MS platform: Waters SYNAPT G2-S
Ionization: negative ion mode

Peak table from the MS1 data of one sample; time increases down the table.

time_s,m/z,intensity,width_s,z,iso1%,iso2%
659,441.2527,1.8e2,53,-,-,-
659,338.2096,1.5e2,14,-,-,-
659,182.9510,1.3e2,10,-,-,-
660,341.2008,2.2e2,9,-,-,-
660,377.1581,1.8e2,10,-,-,-
660,132.9037,1.2e2,11,-,-,-
660,395.2451,1.0e2,6,-,-,-
660,267.1580,9.1e1,9,-,-,-
660,240.9105,8.5e1,7,-,-,-
661,335.2281,1.8e2,10,-,-,-
661,184.9029,1.0e2,14,-,-,-
662,837.5807,2.4e2,10,-,-,-
662,295.6079,1.1e2,12,-,-,-
662,413.2270,1.1e2,13,-,-,-
663,616.2218,2.0e2,15,-,-,-
663,106.0400,1.4e2,12,-,-,-
663,404.0703,9.9e1,6,-,-,-
663,343.2117,8.9e1,6,-,-,-
664,514.2875,1.7e2,7,-,-,-
664,298.1564,1.2e2,6,-,-,-
665,104.9282,1.1e2,9,-,-,-
666,343.2483,2.2e2,11,-,-,-
666,594.2385,1.7e2,31,-,-,-
666,513.3072,1.5e2,36,-,-,-
666,154.9467,1.2e2,5,-,-,-
666,309.1022,1.0e2,12,-,-,-
666,186.1139,9.3e1,7,-,-,-
667,157.0506,6.4e1,11,-,-,-
668,836.5830,2.1e2,10,-,-,-
668,275.1657,1.3e2,10,-,-,-
668,196.9038,1.1e2,24,-,-,-
668,149.0239,1.1e2,16,-,-,-
668,341.0019,7.6e1,12,-,-,-
668,285.2068,7.5e1,6,-,-,-
670,173.0822,1.5e2,10,-,-,-
670,339.1629,1.2e2,9,-,-,-
671,411.2421,2.6e2,31,-,-,-
671,255.2314,2.4e2,10,-,-,-
672,802.5729,2.5e2,14,-,-,-
672,155.9522,1.4e2,12,-,-,-
672,866.5068,1.0e2,15,-,-,-
672,529.3005,7.9e1,7,-,-,-
673,377.1601,2.3e2,13,-,-,-
673,280.1645,1.7e2,8,-,-,-
673,391.2480,1.4e2,21,-,-,-
673,347.1498,1.4e2,14,-,-,-
673,168.9891,1.3e2,34,-,-,-
673,295.6057,9.5e1,11,-,-,-
673,379.0729,8.8e1,6,-,-,-
674,323.1657,1.1e2,4,-,-,-
675,485.2758,1.2e2,30,-,-,-
675,308.1575,7.8e1,10,-,-,-
676,174.8635,2.0e2,13,-,-,-
676,323.2187,1.9e2,5,-,-,-
677,341.2105,2.1e2,12,-,-,-
677,837.5793,2.0e2,18,-,-,-
677,171.1013,1.2e2,24,-,-,-
678,338.2045,2.2e2,12,-,-,-
678,342.1968,1.1e2,10,-,-,-
678,777.5564,1.1e2,19,-,-,-
679,803.5760,1.8e2,14,-,-,-
679,233.1535,1.5e2,8,-,-,-
679,190.9268,1.3e2,6,-,-,-
679,148.8988,1.1e2,8,-,-,-
679,309.1491,9.0e1,11,-,-,-
680,177.9021,2.1e2,41,-,-,-
681,308.1966,2.6e2,56,-,-,-
681,114.9336,1.8e2,34,-,-,-
681,351.1796,1.4e2,12,-,-,-
681,380.1563,1.1e2,9,-,-,-
681,175.9595,8.4e1,9,-,-,-
682,313.2387,2.3e2,6,-,-,-
682,309.1888,1.5e2,6,-,-,-
682,154.9462,1.5e2,15,-,-,-
682,217.8524,1.4e2,16,-,-,-
682,778.5071,1.4e2,11,-,-,-
682,114.9885,1.4e2,25,-,-,-
682,395.2435,1.1e2,10,-,-,-
682,309.0992,8.3e1,9,-,-,-
683,219.1740,1.6e2,24,-,-,-
683,102.9489,1.3e2,22,-,-,-
683,778.5681,9.1e1,5,-,-,-
684,146.9383,1.9e2,50,-,-,-
684,294.8282,1.4e2,6,-,-,-
684,280.9740,9.7e1,8,-,-,-
684,381.2262,9.4e1,9,-,-,-
685,363.2189,1.3e2,36,-,-,-
685,230.9951,1.3e2,15,-,-,-
685,839.5963,1.1e2,9,-,-,-
686,369.1433,2.4e2,14,-,-,-
686,176.8569,9.2e1,12,-,-,-
686,152.9146,8.9e1,14,-,-,-
687,341.2038,2.1e2,11,-,-,-
687,155.9511,1.5e2,15,-,-,-
687,367.2118,1.3e2,7,-,-,-
687,164.9263,7.8e1,11,-,-,-
688,293.1813,1.4e2,13,-,-,-
688,277.1433,1.1e2,6,-,-,-
690,393.1688,2.6e2,14,-,-,-
690,408.1892,1.8e2,14,-,-,-
690,513.3101,1.2e2,10,-,-,-
690,102.9709,1.1e2,10,-,-,-
691,411.2407,2.5e2,8,-,-,-
691,298.1537,1.8e2,37,-,-,-
691,327.1795,1.3e2,10,-,-,-
691,135.9705,1.3e2,13,-,-,-
691,321.2164,1.2e2,7,-,-,-
692,316.9626,2.3e2,4,-,-,-
692,295.2268,1.7e2,10,-,-,-
692,201.9886,1.2e2,10,-,-,-
692,125.0963,1.0e2,12,-,-,-
692,365.2339,9.8e1,7,-,-,-
693,322.2112,1.3e2,18,-,-,-
693,557.3351,9.9e1,14,-,-,-
693,437.2197,9.5e1,7,-,-,-
694,405.1909,1.8e2,14,-,-,-
694,186.1133,1.5e2,7,-,-,-
694,347.1480,1.4e2,17,-,-,-
694,310.0307,1.2e2,9,-,-,-
694,451.0866,1.1e2,13,-,-,-
695,297.1169,2.5e2,5,-,-,-
695,118.9244,2.3e2,11,-,-,-
695,837.5819,2.3e2,15,-,-,-
695,752.5504,1.6e2,7,-,-,-
695,425.2528,1.2e2,19,-,-,-
695,248.9602,1.1e2,5,-,-,-
696,776.5540,2.2e2,29,-,-,-
696,341.2318,2.1e2,15,-,-,-
696,267.1415,1.8e2,20,-,-,-
696,315.1790,1.5e2,15,-,-,-
697,838.5862,2.4e2,23,-,-,-
697,183.0115,2.1e2,47,-,-,-
697,209.0779,1.8e2,46,-,-,-
697,343.2107,1.7e2,8,-,-,-
697,411.0920,1.6e2,22,-,-,-
697,209.1901,8.9e1,4,-,-,-
698,776.4917,1.3e2,19,-,-,-
698,120.0568,1.3e2,16,-,-,-
698,180.9725,1.1e2,14,-,-,-
698,717.5225,9.7e1,15,-,-,-
699,102.9564,1.1e2,19,-,-,-
699,237.1139,9.8e1,6,-,-,-
699,100.9264,9.3e1,8,-,-,-
700,353.2158,1.7e2,10,-,-,-
700,311.2211,1.4e2,20,-,-,-
700,122.0323,7.5e1,8,-,-,-
701,381.1104,1.9e2,5,-,-,-
701,283.2638,1.7e2,13,-,-,-
701,439.1218,1.5e2,24,-,-,-
701,270.2160,1.4e2,7,-,-,-
701,291.1610,1.4e2,11,-,-,-
701,125.0973,1.4e2,10,-,-,-
701,102.9482,1.2e2,16,-,-,-
701,875.5902,1.2e2,5,-,-,-
701,118.9265,1.2e2,6,-,-,-
701,235.1001,9.2e1,9,-,-,-
702,465.3028,2.5e2,40,-,-,-
704,333.1337,2.7e2,13,-,-,-
704,375.1812,1.2e2,12,-,-,-
705,377.1598,2.2e2,8,-,-,-
705,455.2664,1.8e2,16,-,-,-
705,866.5114,1.7e2,7,-,-,-
705,778.5102,1.5e2,43,-,-,-
705,341.2062,1.4e2,9,-,-,-
705,146.9237,9.9e1,14,-,-,-
705,328.9011,9.0e1,13,-,-,-
706,285.2451,2.1e2,7,-,-,-
707,300.1216,1.1e2,5,-,-,-
707,343.2146,8.0e1,7,-,-,-
708,864.6011,2.0e2,55,-,-,-
708,168.9888,1.4e2,12,-,-,-
708,102.9333,1.3e2,15,-,-,-
708,205.9655,1.1e2,10,-,-,-
708,748.5244,1.0e2,5,-,-,-
709,557.3331,2.4e2,9,-,-,-
709,874.5835,2.3e2,15,-,-,-
709,255.1961,1.6e2,8,-,-,-
709,469.2810,1.5e2,7,-,-,-
709,778.5672,1.3e2,9,-,-,-
709,199.8530,1.2e2,6,-,-,-
709,369.1377,9.2e1,8,-,-,-
710,874.5904,2.3e2,12,-,-,-
710,393.1697,1.8e2,20,-,-,-
710,571.3494,9.2e1,10,-,-,-
711,174.8651,1.5e2,13,-,-,-
711,365.2293,1.3e2,7,-,-,-
711,294.8282,1.2e2,21,-,-,-
711,217.8527,8.5e1,13,-,-,-
712,802.5798,2.5e2,9,-,-,-
712,307.1584,2.0e2,11,-,-,-
712,343.2480,1.8e2,6,-,-,-
712,138.0193,1.8e2,12,-,-,-
712,367.2119,1.3e2,11,-,-,-
713,865.4901,2.0e2,8,-,-,-
713,195.9046,1.9e2,8,-,-,-
713,258.9895,1.2e2,4,-,-,-
714,817.4953,1.2e2,14,-,-,-
714,295.2264,1.0e2,5,-,-,-
714,341.1062,9.1e1,21,-,-,-
714,355.1955,8.8e1,9,-,-,-
714,688.4889,8.4e1,10,-,-,-
716,776.4996,2.1e2,9,-,-,-
716,814.5886,1.6e2,11,-,-,-
716,190.9277,1.4e2,16,-,-,-
716,298.2423,1.4e2,12,-,-,-
716,355.1565,1.2e2,25,-,-,-
716,408.1895,1.1e2,8,-,-,-
717,136.8922,2.2e2,14,-,-,-
717,301.1573,1.5e2,13,-,-,-
717,397.2240,9.3e1,15,-,-,-
718,778.5783,1.7e2,20,1,59,-
718,237.1131,9.9e1,19,-,-,-
719,285.2420,1.5e2,13,-,-,-
719,310.1802,9.9e1,7,-,-,-
720,186.1126,1.8e2,4,-,-,-
720,865.5114,1.6e2,5,-,-,-
720,356.2505,1.4e2,7,-,-,-
720,433.3327,1.2e2,12,-,-,-
721,155.9517,2.1e2,49,-,-,-
721,465.3055,1.7e2,11,-,-,-
721,277.1440,1.4e2,9,-,-,-
721,174.8626,1.1e2,7,-,-,-
721,411.0937,1.0e2,13,-,-,-
721,157.0126,1.0e2,5,-,-,-
721,764.5753,8.4e1,7,-,-,-
722,267.1418,1.7e2,9,-,-,-
722,527.3233,1.6e2,10,-,-,-
722,667.5137,1.4e2,10,-,-,-
722,380.1577,1.4e2,17,-,-,-
722,298.1519,1.4e2,10,-,-,-
722,383.1887,1.1e2,9,-,-,-
722,743.5429,9.3e1,7,-,-,-
723,411.2391,1.6e2,14,-,-,-
723,310.0293,1.5e2,15,-,-,-
723,408.1887,1.4e2,14,-,-,-
723,275.1686,8.0e1,7,-,-,-
724,315.1810,1.6e2,25,-,-,-
724,367.2291,1.3e2,20,-,-,-
724,749.5309,1.3e2,16,-,-,-
724,235.1012,9.9e1,9,-,-,-
724,323.1870,9.4e1,11,-,-,-
724,283.2653,8.5e1,5,-,-,-
725,866.5032,2.4e2,38,-,-,-
725,653.4589,1.0e2,15,-,-,-
725,416.3181,9.9e1,7,-,-,-
725,597.3984,8.8e1,11,-,-,-
726,431.1901,2.3e2,15,-,-,-
726,296.6157,1.7e2,5,-,-,-
726,230.9966,1.6e2,6,-,-,-
726,804.5828,1.5e2,16,-,-,-
726,199.8501,1.4e2,7,-,-,-
726,200.8596,1.2e2,6,-,-,-
726,814.5904,1.2e2,18,-,-,-
726,195.9052,8.9e1,6,-,-,-
726,865.6008,8.6e1,12,-,-,-
727,267.1958,2.2e2,10,-,-,-
727,585.3583,1.1e2,17,-,-,-
727,149.0242,1.1e2,11,-,-,-
727,341.1769,7.9e1,12,-,-,-
727,341.2368,5.4e1,7,-,-,-
728,338.2103,2.5e2,12,-,-,-
728,817.5025,1.6e2,31,-,-,-
728,114.9340,1.5e2,37,-,-,-
728,106.0409,1.4e2,78,-,-,-
728,182.9493,1.1e2,12,-,-,-
729,813.5768,2.1e2,24,-,-,-
729,341.1926,1.9e2,37,-,-,-
729,499.6452,6.9e1,8,-,-,-
731,803.5704,1.9e2,8,-,-,-
731,290.0603,1.2e2,11,-,-,-
732,748.5261,1.8e2,39,-,-,-
732,778.5675,1.8e2,12,1,80,-
732,742.5354,1.5e2,8,-,-,-
732,174.8622,1.3e2,7,-,-,-
732,300.2601,1.3e2,6,-,-,-
732,435.2053,1.1e2,12,-,-,-
732,322.2104,8.1e1,8,-,-,-
733,465.3019,2.2e2,18,-,-,-
733,421.2227,1.5e2,10,-,-,-
733,341.1099,1.3e2,8,-,-,-
733,367.2144,1.2e2,15,-,-,-
734,716.5273,2.3e2,9,-,-,-
734,307.1563,1.7e2,5,-,-,-
734,125.0973,1.7e2,34,-,-,-
734,157.0114,1.2e2,7,-,-,-
734,266.0036,1.0e2,10,-,-,-
734,723.5716,9.8e1,8,-,-,-
735,367.2408,1.6e2,12,-,-,-
735,342.8709,1.2e2,9,-,-,-
735,283.2622,9.6e1,22,-,-,-
736,283.2260,2.0e2,9,-,-,-
736,688.4900,1.2e2,32,-,-,-
736,377.1632,1.1e2,15,-,-,-
736,323.1684,1.1e2,21,-,-,-
736,432.1933,1.1e2,12,-,-,-
736,146.9385,1.1e2,8,-,-,-
737,367.2448,2.6e2,6,-,-,-
737,776.5544,2.3e2,23,-,-,-
737,258.9900,1.5e2,11,-,-,-
737,433.3338,1.0e2,10,-,-,-
737,411.0885,9.5e1,9,-,-,-
738,201.9887,1.5e2,11,-,-,-
738,771.6394,1.3e2,11,-,-,-
738,323.1861,1.2e2,6,-,-,-
738,656.4496,1.1e2,8,-,-,-
738,529.3903,9.8e1,10,-,-,-
738,437.2179,9.6e1,16,-,-,-
738,696.5458,9.5e1,8,-,-,-
739,802.5791,2.6e2,10,-,-,-
739,171.9468,2.1e2,25,-,-,-
739,233.1545,1.6e2,8,-,-,-
739,267.1555,1.3e2,8,-,-,-
739,355.2828,1.1e2,9,-,-,-
740,803.5770,2.3e2,13,-,-,-
740,527.3259,2.0e2,8,-,-,-
740,338.2110,2.0e2,5,-,-,-
740,790.5889,1.8e2,7,-,-,-
740,328.0961,1.7e2,5,-,-,-
740,269.2482,1.5e2,11,-,-,-
740,455.2677,1.5e2,16,-,-,-
741,839.6030,1.9e2,11,-,-,-
741,159.9716,1.6e2,12,-,-,-
741,571.3498,1.6e2,17,-,-,-
741,181.0025,1.2e2,14,-,-,-
741,369.1737,1.1e2,17,-,-,-
741,668.5138,1.0e2,12,-,-,-
741,200.8605,9.2e1,7,-,-,-
741,337.2353,7.2e1,6,-,-,-
742,776.5606,2.7e2,16,-,-,-
742,752.5572,2.7e2,18,-,-,-
742,415.2698,2.6e2,5,-,-,-
742,140.9391,1.2e2,14,-,-,-
742,805.6155,9.7e1,5,-,-,-
743,655.4397,2.6e2,21,1,28,-
743,264.1596,2.1e2,9,-,-,-
743,413.2890,1.1e2,6,-,-,-
743,513.3093,9.4e1,10,-,-,-
743,341.1785,9.1e1,6,-,-,-
744,723.5752,1.3e2,4,-,-,-
744,180.9727,1.3e2,9,-,-,-
744,257.2115,1.2e2,9,-,-,-
744,144.9239,1.1e2,10,-,-,-
744,804.5731,8.5e1,13,-,-,-
744,421.2295,8.5e1,8,-,-,-
745,778.5716,2.6e2,17,-,-,-
745,138.0191,2.2e2,9,-,-,-
745,336.2284,1.3e2,19,-,-,-
745,669.4589,1.1e2,9,-,-,-
745,557.3314,9.7e1,7,-,-,-
746,613.3923,1.7e2,19,-,-,-
746,485.3463,1.2e2,10,-,-,-
746,383.1881,1.0e2,14,-,-,-
746,213.0146,9.4e1,12,-,-,-
747,774.5417,1.3e2,7,-,-,-
747,127.9576,1.2e2,9,-,-,-
747,130.0407,1.2e2,37,-,-,-
747,653.5036,1.0e2,9,-,-,-
747,397.3309,9.9e1,15,-,-,-
748,371.2420,1.3e2,14,-,-,-
748,341.2035,1.2e2,11,-,-,-
748,499.2970,1.2e2,11,-,-,-
749,597.4002,2.0e2,9,-,-,-
749,777.5574,1.4e2,13,-,-,-
749,281.2473,1.2e2,12,-,-,-
749,181.0016,1.1e2,21,-,-,-
751,192.9261,1.5e2,17,-,-,-
751,333.1338,1.4e2,13,-,-,-
751,122.0330,1.1e2,27,-,-,-
751,301.2623,1.0e2,9,-,-,-
751,499.3629,9.0e1,7,-,-,-
752,802.5703,2.4e2,25,-,-,-
752,255.2325,2.4e2,12,-,-,-
752,742.5346,2.3e2,29,-,-,-
752,161.9687,1.6e2,9,-,-,-
752,271.2279,1.5e2,17,-,-,-
752,135.9711,9.0e1,10,-,-,-
753,842.5361,1.4e2,28,-,-,-
753,562.8027,9.2e1,9,-,-,-
753,333.2445,8.8e1,12,-,-,-
753,343.2089,7.7e1,13,-,-,-
753,479.1159,7.6e1,5,-,-,-
754,128.0346,1.9e2,8,-,-,-
755,176.8945,1.7e2,9,-,-,-
755,792.6055,8.8e1,10,-,-,-
756,118.9248,2.4e2,19,-,-,-
756,752.5565,2.4e2,15,-,-,-
756,865.5064,2.4e2,5,-,-,-
756,465.3129,1.8e2,12,-,-,-
756,310.1480,1.6e2,9,-,-,-
756,177.9034,1.5e2,29,-,-,-
756,285.1151,1.4e2,11,-,-,-
757,790.5857,1.9e2,15,-,-,-
757,159.9718,1.1e2,13,-,-,-
758,250.1426,2.7e2,19,-,-,-
758,313.1622,1.6e2,47,-,-,-
758,467.4074,1.5e2,14,-,-,-
758,196.0242,1.4e2,26,-,-,-
758,393.1683,1.2e2,20,-,-,-
758,318.9108,1.2e2,21,-,-,-
758,717.5250,1.0e2,13,-,-,-
